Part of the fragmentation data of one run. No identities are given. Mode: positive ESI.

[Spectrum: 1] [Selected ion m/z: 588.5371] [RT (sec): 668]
[109.0718,34]
[163.1476,27]
[251.1342,42]
[251.1783,44]
[313.2786,27]
[314.2906,35]
[326.3044,32]
[343.3591,29]
[372.2426,36]
[375.1555,34]
[378.3542,32]
[388.3567,34]
[422.3604,33]
[488.2716,33]
[516.5400,37]
[532.6158,27]
[543.4189,30]
[545.0606,39]
[546.3608,32]
[585.4965,26]
[586.4550,51]
[588.5336,100]

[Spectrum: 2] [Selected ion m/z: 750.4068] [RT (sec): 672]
[97.0606,12]
[98.9796,13]
[109.0950,12]
[119.0811,14]
[174.1496,12]
[184.0991,12]
[185.0714,11]
[217.1881,14]
[338.1935,13]
[439.3750,18]
[505.3355,12]
[604.6180,12]
[605.3612,13]
[605.5494,22]
[616.4059,13]
[616.5582,12]
[618.5201,12]
[694.5174,12]
[709.3807,100]
[710.3851,72]
[711.3827,77]
[712.3937,31]

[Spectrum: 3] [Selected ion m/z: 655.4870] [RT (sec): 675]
[83.0732,9]
[90.9670,9]
[95.0822,9]
[123.9339,9]
[155.0636,11]
[156.8461,8]
[158.9594,12]
[161.0137,8]
[174.9995,9]
[264.2608,14]
[283.2757,8]
[287.1195,7]
[299.2464,9]
[319.2159,20]
[320.2240,9]
[455.1904,7]
[588.2494,8]
[588.5296,8]
[617.4982,10]
[639.4795,8]
[651.4740,8]
[655.4894,100]

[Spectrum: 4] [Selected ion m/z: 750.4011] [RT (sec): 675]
[101.0626,25]
[128.0777,19]
[164.0040,19]
[184.0690,29]
[267.2747,17]
[313.2616,17]
[330.3412,20]
[339.2926,21]
[441.5153,19]
[548.2520,18]
[606.5551,37]
[607.5557,20]
[611.5436,17]
[709.3766,100]
[710.1644,24]
[710.3786,87]
[710.4948,18]
[711.3793,72]
[712.3797,35]
[747.4802,27]
[747.5228,27]
[748.5730,19]

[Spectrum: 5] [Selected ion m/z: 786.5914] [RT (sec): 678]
[124.9971,5]
[146.9749,15]
[146.9996,5]
[184.0698,100]
[185.0690,12]
[261.1930,5]
[421.2727,5]
[531.3285,5]
[630.3376,5]
[647.4609,5]
[649.5110,7]
[663.4818,5]
[689.6487,6]
[723.4783,5]
[725.5569,6]
[747.4948,5]
[782.5635,9]
[783.5608,7]
[783.6171,6]
[784.4765,6]
[784.5883,5]
[784.7289,5]

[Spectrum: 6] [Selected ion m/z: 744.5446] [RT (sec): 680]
[68.9449,16]
[125.1247,17]
[133.0815,16]
[146.9968,16]
[158.9613,17]
[184.0672,38]
[195.0027,27]
[201.0900,18]
[219.2062,16]
[249.2587,15]
[308.2878,22]
[313.2781,17]
[356.0663,16]
[599.5178,27]
[602.5204,48]
[603.5306,100]
[604.5269,35]
[605.5393,40]
[605.5760,16]
[616.4898,16]
[740.5052,20]
[742.5258,18]

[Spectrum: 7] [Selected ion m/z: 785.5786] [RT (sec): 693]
[90.9699,4]
[124.0848,3]
[124.9966,3]
[125.0678,3]
[146.9789,16]
[149.0925,3]
[173.1143,4]
[184.0696,100]
[185.0767,10]
[208.0027,4]
[234.2224,3]
[482.3861,3]
[547.0583,5]
[576.6273,4]
[577.5298,3]
[597.4767,4]
[599.4899,6]
[723.4897,4]
[724.4874,4]
[726.5629,4]
[781.5501,6]
[782.5651,5]

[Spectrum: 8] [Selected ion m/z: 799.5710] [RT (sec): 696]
[124.0831,13]
[147.1141,13]
[173.1517,14]
[184.0667,38]
[227.1224,12]
[264.2627,11]
[318.7979,12]
[333.2058,17]
[418.1812,12]
[467.3795,16]
[471.3966,14]
[478.3492,12]
[495.3625,11]
[543.3472,12]
[545.4576,12]
[578.5453,12]
[634.4990,12]
[698.4107,13]
[796.5693,16]
[796.7672,15]
[797.6707,12]
[799.5745,100]

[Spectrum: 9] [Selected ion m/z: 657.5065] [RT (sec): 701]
[105.0365,8]
[135.1129,8]
[168.9885,9]
[176.0590,14]
[252.2669,11]
[266.9964,8]
[319.2237,14]
[323.3456,8]
[337.2714,11]
[339.2880,17]
[357.8719,9]
[377.2767,10]
[475.3397,8]
[489.1425,9]
[520.7827,11]
[588.5101,12]
[589.5331,10]
[616.6121,9]
[619.5229,9]
[655.5371,10]
[655.5911,9]
[657.5051,100]

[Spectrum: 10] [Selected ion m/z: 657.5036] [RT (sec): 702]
[110.0994,10]
[122.0686,10]
[149.1259,21]
[190.0166,10]
[219.8519,11]
[222.1451,9]
[233.0335,9]
[252.2625,10]
[263.2308,9]
[265.2504,13]
[292.2655,9]
[319.2189,14]
[340.2916,10]
[421.3995,9]
[436.9905,11]
[497.4225,9]
[601.5336,9]
[602.5530,10]
[603.5342,10]
[631.9461,10]
[655.5006,10]
[657.5022,100]

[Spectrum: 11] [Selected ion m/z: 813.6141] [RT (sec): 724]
[117.8582,16]
[139.0743,17]
[184.0712,100]
[211.0962,18]
[216.9298,17]
[324.1393,15]
[465.3205,14]
[520.9411,18]
[531.3829,21]
[628.5327,21]
[653.4515,15]
[673.2442,16]
[674.8183,15]
[745.5853,15]
[751.5170,19]
[757.5853,15]
[792.6398,16]
[810.5651,15]
[810.6047,14]
[811.4982,17]
[811.5876,48]
[811.6525,24]

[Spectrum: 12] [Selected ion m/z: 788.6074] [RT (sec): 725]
[120.9601,8]
[121.0607,9]
[123.0395,11]
[124.9965,7]
[125.0654,9]
[164.0002,11]
[184.0697,100]
[185.0745,13]
[197.0746,7]
[243.9377,7]
[264.2032,10]
[371.2421,8]
[489.3496,9]
[506.3510,10]
[529.3679,8]
[554.5175,8]
[649.5162,9]
[743.5631,9]
[785.5905,23]
[786.4916,13]
[786.5964,16]
[788.6102,12]

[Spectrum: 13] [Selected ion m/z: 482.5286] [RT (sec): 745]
[99.1120,8]
[132.9885,9]
[176.0564,25]
[189.0078,8]
[190.1245,10]
[200.1934,9]
[226.2508,11]
[254.2818,22]
[255.2832,9]
[256.2958,11]
[256.9008,11]
[258.2744,10]
[310.3495,11]
[366.1701,13]
[366.9770,9]
[367.0379,8]
[396.4573,9]
[443.2482,10]
[464.5177,15]
[480.4713,11]
[480.5479,100]
[482.5271,31]

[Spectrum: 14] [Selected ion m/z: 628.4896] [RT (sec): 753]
[89.0536,9]
[124.0914,9]
[161.1277,7]
[187.0584,7]
[219.1664,9]
[221.1338,8]
[227.9521,11]
[233.0227,7]
[254.0472,12]
[337.2827,7]
[337.9585,7]
[452.3758,8]
[560.2952,9]
[560.4999,100]
[561.5082,30]
[562.8342,7]
[566.5802,7]
[575.4899,9]
[585.3795,8]
[607.5916,8]
[610.5646,7]
[611.5424,7]

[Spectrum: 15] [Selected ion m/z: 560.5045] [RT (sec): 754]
[83.0775,7]
[132.9867,7]
[161.1336,6]
[162.9962,5]
[176.0597,5]
[189.0413,7]
[197.0200,5]
[209.1234,6]
[220.9517,6]
[221.0581,5]
[226.9518,8]
[282.2719,5]
[283.2546,5]
[286.7582,7]
[291.0154,6]
[312.9617,5]
[366.9745,7]
[472.3904,6]
[546.5079,8]
[557.5664,5]
[558.5693,17]
[560.5052,100]

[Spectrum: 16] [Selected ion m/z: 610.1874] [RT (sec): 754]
[90.9741,15]
[98.0957,13]
[111.1228,17]
[149.0428,18]
[167.0538,15]
[221.0847,16]
[239.0919,51]
[266.9974,16]
[269.9778,13]
[284.7353,14]
[285.0081,25]
[299.0605,32]
[300.0609,16]
[301.0620,16]
[345.9753,18]
[355.0706,100]
[356.0681,24]
[357.0663,30]
[373.0923,13]
[400.9867,16]
[416.0524,12]
[559.8842,14]

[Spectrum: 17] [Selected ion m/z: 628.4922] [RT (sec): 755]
[100.0706,7]
[103.9780,8]
[107.0842,7]
[133.0991,9]
[162.0509,9]
[226.9487,7]
[261.9285,7]
[263.9690,8]
[265.2819,7]
[298.0363,8]
[313.2680,8]
[386.7035,7]
[455.1391,7]
[494.5361,8]
[537.8293,10]
[559.5126,7]
[560.5038,100]
[561.5088,39]
[561.5618,8]
[562.5193,9]
[575.4982,7]
[626.6832,8]

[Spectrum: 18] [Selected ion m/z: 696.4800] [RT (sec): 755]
[87.0413,8]
[158.9507,7]
[166.0842,7]
[177.1137,8]
[190.9182,7]
[210.8893,10]
[296.3399,8]
[305.1581,9]
[311.2979,7]
[317.8654,9]
[371.3593,7]
[383.3217,7]
[386.1877,8]
[462.3729,7]
[503.5016,7]
[560.5078,100]
[561.5049,49]
[625.4820,8]
[629.5054,7]
[633.5018,7]
[657.0318,8]
[694.6327,14]

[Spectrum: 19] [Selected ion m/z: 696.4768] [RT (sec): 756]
[99.0806,10]
[184.0697,9]
[226.9966,11]
[241.7920,9]
[321.2445,8]
[327.4019,8]
[328.0281,7]
[343.0955,8]
[356.1451,8]
[357.1362,8]
[369.3488,7]
[370.2411,8]
[383.3330,7]
[391.1448,9]
[420.8806,8]
[512.2636,7]
[521.8458,7]
[524.4606,9]
[560.5024,100]
[561.5024,39]
[562.5053,10]
[694.6203,20]

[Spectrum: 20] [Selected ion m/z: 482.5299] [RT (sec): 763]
[110.0872,10]
[120.9798,8]
[158.9572,9]
[167.8582,7]
[174.0492,8]
[184.8830,7]
[195.1315,9]
[214.2471,8]
[220.1120,8]
[240.3001,8]
[254.2822,27]
[266.2849,8]
[282.3169,8]
[352.3831,8]
[371.0506,8]
[398.1086,8]
[409.7946,8]
[463.8545,11]
[464.5176,13]
[465.5126,12]
[480.5500,100]
[482.5263,41]

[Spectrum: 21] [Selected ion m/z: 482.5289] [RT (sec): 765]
[162.0453,11]
[211.0676,11]
[254.2811,19]
[255.2880,11]
[258.2788,9]
[271.3177,10]
[276.0467,11]
[278.1446,10]
[282.3099,9]
[336.1780,11]
[348.1020,10]
[386.3426,9]
[402.2054,10]
[416.8397,11]
[440.1734,12]
[464.5255,19]
[465.5379,12]
[475.8253,12]
[480.1192,9]
[480.5007,17]
[480.5487,100]
[482.5272,73]

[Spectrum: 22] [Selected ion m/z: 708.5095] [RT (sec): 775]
[101.0628,12]
[132.1048,15]
[177.1073,15]
[437.2203,13]
[495.2653,63]
[496.2769,22]
[496.3649,15]
[497.2646,23]
[546.2955,12]
[551.3291,100]
[552.3325,34]
[553.3435,18]
[607.3899,89]
[608.3929,35]
[610.4174,14]
[640.4866,16]
[662.7675,13]
[663.4538,95]
[663.5660,13]
[664.4576,61]
[665.4526,15]
[706.5789,18]

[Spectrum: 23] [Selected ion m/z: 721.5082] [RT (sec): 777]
[74.9147,9]
[121.0982,8]
[184.0714,14]
[185.8807,10]
[186.0732,10]
[265.2616,10]
[320.2682,9]
[465.3554,8]
[482.5266,8]
[542.4866,11]
[551.3235,25]
[553.3399,8]
[577.5109,17]
[591.4792,12]
[605.6147,12]
[607.3845,15]
[609.4001,9]
[664.4609,8]
[666.4849,12]
[685.4388,100]
[685.5319,8]
[686.4387,15]

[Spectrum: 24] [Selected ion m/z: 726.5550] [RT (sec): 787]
[81.0723,13]
[129.0516,11]
[184.0685,13]
[187.1070,12]
[253.2552,13]
[269.2382,13]
[281.3054,13]
[319.2148,12]
[361.2820,13]
[364.2603,17]
[542.4894,28]
[543.4949,38]
[660.5781,17]
[666.4838,49]
[667.4855,25]
[681.4787,13]
[685.4333,100]
[685.5896,13]
[686.4343,54]
[687.4570,14]
[723.4846,18]
[726.5595,20]

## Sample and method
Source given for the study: Homo sapiens
Acquired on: maXis
Preparation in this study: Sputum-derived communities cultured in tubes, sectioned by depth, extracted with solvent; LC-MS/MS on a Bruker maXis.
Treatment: untreated
Material: sputum culture section
Title: 3D WinCF Tubes
